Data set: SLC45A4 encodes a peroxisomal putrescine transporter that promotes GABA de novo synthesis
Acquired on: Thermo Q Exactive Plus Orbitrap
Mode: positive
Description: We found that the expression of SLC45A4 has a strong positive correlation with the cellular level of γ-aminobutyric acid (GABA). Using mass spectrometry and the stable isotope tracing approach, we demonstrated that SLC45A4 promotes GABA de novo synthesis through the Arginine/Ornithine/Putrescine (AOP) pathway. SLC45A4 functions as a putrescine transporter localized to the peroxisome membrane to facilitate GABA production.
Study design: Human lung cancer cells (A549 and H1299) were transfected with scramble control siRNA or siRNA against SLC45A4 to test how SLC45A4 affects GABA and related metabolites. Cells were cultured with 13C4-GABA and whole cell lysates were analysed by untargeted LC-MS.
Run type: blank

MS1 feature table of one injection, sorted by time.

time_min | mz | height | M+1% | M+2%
6.72 | 344.227 | 2.6e4 | - | -
6.72 | 248.004 | 2.3e4 | - | -
6.73 | 432.387 | 2.6e4 | - | -
6.73 | 179.128 | 2.5e4 | - | -
6.73 | 365.135 | 2.2e4 | - | -
6.73 | 140.999 | 2.8e4 | - | -
6.73 | 210.133 | 2.4e4 | - | -
6.73 | 238.179 | 2.3e4 | - | -
6.73 | 152.071 | 2.2e4 | - | -
6.74 | 348.038 | 2.5e4 | - | -
6.74 | 210.148 | 2.3e4 | - | -
6.74 | 228.159 | 2.3e4 | - | -
6.75 | 131.082 | 2.5e4 | - | -
6.75 | 229.068 | 2.4e4 | - | -
6.75 | 437.345 | 2.6e4 | - | -
6.75 | 356.990 | 2.2e4 | - | -
6.76 | 266.196 | 2.2e4 | - | -
6.76 | 380.253 | 2.4e4 | - | -
6.77 | 337.983 | 2.2e4 | - | -
6.78 | 165.091 | 2.9e4 | - | -
6.78 | 167.154 | 2.5e4 | - | -
6.78 | 179.128 | 2.2e4 | - | -
6.79 | 196.118 | 2.8e4 | - | -
6.79 | 140.986 | 2.4e4 | - | -
6.80 | 157.170 | 2.9e4 | - | -
6.80 | 140.999 | 2.5e4 | - | -
6.80 | 408.285 | 2.4e4 | - | -
6.80 | 173.128 | 2.1e4 | - | -
6.80 | 324.987 | 2.5e4 | - | -
6.81 | 365.018 | 2.3e4 | - | -
6.81 | 84.081 | 3.6e4 | - | -
6.81 | 161.096 | 2.6e4 | - | -
6.82 | 355.905 | 2.4e4 | - | -
6.82 | 338.341 | 2.2e4 | - | -
6.83 | 143.035 | 4.2e4 | - | -
6.83 | 164.115 | 2.8e4 | - | -
6.83 | 144.102 | 2.6e4 | - | -
6.83 | 148.097 | 2.4e4 | - | -
6.83 | 98.060 | 2.2e4 | - | -
6.83 | 296.206 | 2.2e4 | - | -
6.84 | 241.016 | 2.9e4 | - | -
6.84 | 130.123 | 3.2e4 | - | -
6.84 | 295.157 | 2.1e4 | - | -
6.85 | 237.169 | 2.2e4 | - | -
6.86 | 132.077 | 4.8e4 | - | -
6.86 | 184.024 | 3.0e4 | - | -
6.86 | 332.990 | 2.6e4 | - | -
6.86 | 226.047 | 2.3e4 | - | -
6.86 | 331.001 | 2.2e4 | - | -
6.86 | 283.015 | 2.1e4 | - | -
6.86 | 203.056 | 3.0e4 | - | -
6.86 | 101.108 | 2.2e4 | - | -
6.87 | 76.076 | 3.2e4 | - | -
6.87 | 155.154 | 2.9e4 | - | -
6.87 | 306.263 | 2.3e4 | - | -
6.87 | 278.954 | 2.3e4 | - | -
6.88 | 80.050 | 2.7e4 | - | -
6.88 | 75.100 | 2.2e4 | - | -
6.89 | 201.002 | 3.8e4 | - | -
6.89 | 355.905 | 2.8e4 | - | -
6.89 | 237.028 | 2.2e4 | - | -
6.89 | 102.055 | 4.4e4 | - | -
6.89 | 240.020 | 3.1e4 | - | -
6.89 | 229.235 | 2.4e4 | - | -
6.89 | 95.061 | 2.4e4 | - | -
6.90 | 362.982 | 2.7e4 | - | -
6.90 | 152.071 | 2.1e4 | - | -
6.90 | 91.053 | 3.4e4 | - | -
6.90 | 114.066 | 3.0e4 | - | -
6.90 | 240.144 | 2.5e4 | - | -
6.90 | 131.082 | 2.3e4 | - | -
6.90 | 82.998 | 2.1e4 | - | -
6.92 | 367.237 | 2.1e4 | - | -
6.92 | 162.005 | 2.6e4 | - | -
6.92 | 210.149 | 2.3e4 | - | -
6.93 | 196.004 | 2.2e4 | - | -
6.93 | 91.055 | 2.1e4 | - | -
6.93 | 337.104 | 2.5e4 | - | -
6.93 | 380.254 | 2.4e4 | - | -
6.94 | 438.968 | 2.9e4 | - | -
6.94 | 235.012 | 2.7e4 | - | -
6.94 | 246.170 | 2.5e4 | - | -
6.94 | 112.087 | 2.3e4 | - | -
6.94 | 338.341 | 2.3e4 | - | -
6.94 | 149.013 | 2.3e4 | - | -
6.95 | 258.013 | 4.4e4 | - | -
6.95 | 185.059 | 3.4e4 | - | -
6.95 | 481.980 | 2.9e4 | - | -
6.95 | 112.076 | 2.3e4 | - | -
6.95 | 101.108 | 2.3e4 | - | -
6.95 | 219.037 | 3.5e4 | - | -
6.95 | 179.128 | 2.5e4 | - | -
6.95 | 186.148 | 2.2e4 | - | -
6.95 | 174.112 | 2.2e4 | - | -
6.95 | 265.955 | 2.1e4 | - | -
6.96 | 201.002 | 4.4e4 | - | -
6.96 | 229.068 | 2.2e4 | - | -
6.96 | 266.196 | 2.2e4 | - | -
6.96 | 227.211 | 2.1e4 | - | -
6.96 | 144.032 | 4.4e4 | - | -
6.96 | 80.050 | 2.9e4 | - | -
6.96 | 283.015 | 2.5e4 | - | -
6.96 | 344.227 | 2.4e4 | - | -
6.96 | 365.018 | 2.1e4 | - | -
6.97 | 374.062 | 2.4e4 | - | -
6.98 | 176.023 | 3.2e4 | - | -
6.98 | 323.189 | 2.9e4 | - | -
6.98 | 107.071 | 2.6e4 | - | -
6.98 | 380.253 | 2.5e4 | - | -
6.98 | 183.102 | 2.3e4 | - | -
6.99 | 142.006 | 3.5e4 | - | -
6.99 | 344.013 | 3.0e4 | - | -
6.99 | 141.091 | 2.4e4 | - | -
6.99 | 441.999 | 2.5e4 | - | -
6.99 | 331.001 | 2.4e4 | - | -
6.99 | 238.179 | 2.3e4 | - | -
6.99 | 101.079 | 2.2e4 | - | -
7.00 | 189.018 | 4.7e4 | - | -
7.00 | 316.001 | 3.8e4 | - | -
7.00 | 330.263 | 2.2e4 | - | -
7.01 | 283.026 | 4.3e4 | - | -
7.01 | 441.004 | 3.6e4 | - | -
7.01 | 143.018 | 3.1e4 | - | -
7.01 | 320.895 | 2.5e4 | - | -
7.01 | 98.097 | 2.4e4 | - | -
7.01 | 182.991 | 2.4e4 | - | -
7.01 | 332.990 | 2.4e4 | - | -
7.01 | 267.171 | 2.3e4 | - | -
7.01 | 131.082 | 2.6e4 | - | -
7.01 | 117.087 | 2.3e4 | - | -
7.02 | 356.990 | 2.6e4 | - | -
7.02 | 165.091 | 2.5e4 | - | -
7.02 | 298.986 | 3.9e4 | - | -
7.02 | 571.931 | 2.4e4 | - | -
7.03 | 257.959 | 3.2e4 | - | -
7.03 | 438.968 | 3.0e4 | - | -
7.03 | 408.309 | 2.9e4 | - | -
7.03 | 344.227 | 2.6e4 | - | -
7.03 | 295.158 | 2.2e4 | - | -
7.04 | 283.992 | 4.3e4 | - | -
7.04 | 140.999 | 3.2e4 | - | -
7.04 | 80.989 | 2.9e4 | - | -
7.04 | 286.201 | 2.2e4 | - | -
7.04 | 316.985 | 3.7e4 | - | -
7.04 | 195.031 | 2.9e4 | - | -
7.05 | 210.133 | 3.4e4 | - | -
7.05 | 355.905 | 3.2e4 | - | -
7.05 | 164.115 | 3.0e4 | - | -
7.05 | 112.076 | 2.4e4 | - | -
7.05 | 196.004 | 2.2e4 | - | -
7.05 | 195.044 | 3.0e4 | - | -
7.05 | 441.981 | 2.9e4 | - | -
7.05 | 242.000 | 2.2e4 | - | -
7.06 | 340.021 | 3.8e4 | - | -
7.06 | 233.078 | 2.9e4 | - | -
7.07 | 274.975 | 2.8e4 | - | -
7.07 | 226.047 | 2.7e4 | - | -
7.07 | 88.051 | 2.4e4 | - | -
7.07 | 155.117 | 2.3e4 | - | -
7.07 | 356.965 | 2.9e4 | - | -
7.07 | 142.086 | 2.9e4 | - | -
7.07 | 356.990 | 2.2e4 | - | -
7.08 | 214.987 | 4.2e4 | - | -
7.08 | 571.931 | 3.3e4 | - | -
7.08 | 422.289 | 2.6e4 | - | -
7.08 | 359.991 | 4.2e4 | - | -
7.08 | 554.904 | 3.9e4 | - | -
7.08 | 162.005 | 3.0e4 | - | -
7.08 | 240.144 | 2.6e4 | - | -
7.08 | 256.984 | 2.3e4 | - | -
7.08 | 184.061 | 2.3e4 | - | -
7.09 | 166.048 | 2.8e4 | - | -
7.09 | 98.097 | 2.3e4 | - | -
7.09 | 187.107 | 2.1e4 | - | -
7.09 | 146.092 | 3.3e4 | - | -
7.09 | 184.024 | 2.9e4 | - | -
7.09 | 98.060 | 2.9e4 | - | -
7.09 | 203.056 | 2.8e4 | - | -
7.09 | 161.096 | 2.7e4 | - | -
7.09 | 382.014 | 2.5e4 | - | -
7.09 | 243.053 | 2.2e4 | - | -
7.09 | 95.061 | 2.1e4 | - | -
7.10 | 368.264 | 3.3e4 | - | -
7.11 | 329.243 | 4.0e4 | - | -
7.11 | 157.170 | 2.9e4 | - | -
7.12 | 102.034 | 3.2e4 | - | -
7.12 | 162.112 | 2.7e4 | - | -
7.12 | 116.126 | 2.7e4 | - | -
7.12 | 238.180 | 2.6e4 | - | -
7.12 | 114.066 | 2.4e4 | - | -
7.13 | 140.107 | 3.7e4 | - | -
7.13 | 464.373 | 3.1e4 | - | -
7.13 | 229.068 | 2.7e4 | - | -
7.13 | 422.289 | 2.4e4 | - | -
7.13 | 296.170 | 2.2e4 | - | -
7.13 | 396.882 | 2.6e4 | - | -
7.13 | 237.169 | 2.3e4 | - | -
7.14 | 167.154 | 2.5e4 | - | -
7.14 | 141.066 | 3.8e4 | - | -
7.14 | 210.149 | 2.4e4 | - | -
